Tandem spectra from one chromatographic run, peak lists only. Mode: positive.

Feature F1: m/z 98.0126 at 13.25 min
m/z,abundance
78.9990,288
88.0028,615
88.9997,154
92.9476,327
95.9363,317
96.0120,221
98.0136,999

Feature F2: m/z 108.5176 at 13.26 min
m/z,abundance
88.0026,118
96.0116,208
97.0094,485
98.0138,999
105.0167,151
106.0130,122

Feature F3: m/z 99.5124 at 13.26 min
m/z,abundance
74.9358,55
88.0056,344
89.0016,123
93.0022,57
97.0098,999
98.0074,171

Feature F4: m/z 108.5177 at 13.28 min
m/z,abundance
87.0039,145
89.0974,71
96.0115,92
97.0079,110
98.0139,999
98.1154,92
99.0169,92
106.0142,166

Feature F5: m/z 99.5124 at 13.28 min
m/z,abundance
87.0056,63
88.0043,452
88.0357,51
97.0092,999
98.0062,287

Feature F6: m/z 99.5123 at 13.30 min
m/z,abundance
78.9972,42
86.9620,40
87.0050,67
88.0041,314
96.0103,110
96.9930,135
97.0096,999
98.0083,257

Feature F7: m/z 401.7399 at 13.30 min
m/z,abundance
154.9483,100
169.0635,92
202.0859,83
210.0680,102
267.0923,134
271.9515,95
288.9328,87
367.1966,999
368.2003,360
369.2222,90
380.7322,95
381.7585,102
385.2024,100
401.7415,328

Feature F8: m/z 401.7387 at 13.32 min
m/z,abundance
118.9250,118
136.9281,91
163.0108,81
179.9704,110
199.9572,83
210.9707,120
249.0889,83
328.8685,152
342.8832,78
367.1924,977
368.1977,311
385.2130,208
396.3995,93
401.7412,999

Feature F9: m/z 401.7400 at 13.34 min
m/z,abundance
119.0152,98
143.0815,79
151.9204,79
163.1168,86
311.3264,91
335.9110,81
348.9449,86
358.7970,86
358.8830,84
367.1933,999
368.2012,124
371.7582,88
385.1610,84
401.7436,707

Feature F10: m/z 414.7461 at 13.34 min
m/z,abundance
98.9893,141
162.9581,120
232.9311,138
285.8895,120
317.9183,127
322.8986,113
356.8742,109
365.3999,127
367.1929,543
369.2078,184
377.8913,145
385.1557,109
385.2078,148
414.7490,999

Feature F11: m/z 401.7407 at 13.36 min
m/z,abundance
81.0681,126
134.9251,96
155.0846,88
172.9514,156
229.9731,96
245.9235,88
310.3428,96
328.8484,96
330.8767,88
351.4081,90
367.1939,999
368.1992,367
381.2740,107
401.7404,534

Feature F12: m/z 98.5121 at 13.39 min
m/z,abundance
74.9351,113
86.0254,88
87.0031,465
88.0237,235
89.0037,132
96.0103,999
97.0080,142

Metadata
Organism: Mus musculus
Acquired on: maXis
Study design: Metabolomics of a mouse model of autism induced by maternal immune stimulation (poly I:C) in pregnant mice, with offspring or dams carrying or not Streptococcus colonization. Many tissues and biofluids (feces, brain, liver, placenta, intestine, serum, urine) were sampled.
This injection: treatment: saline, no Streptococcus; material: fetal liver
Data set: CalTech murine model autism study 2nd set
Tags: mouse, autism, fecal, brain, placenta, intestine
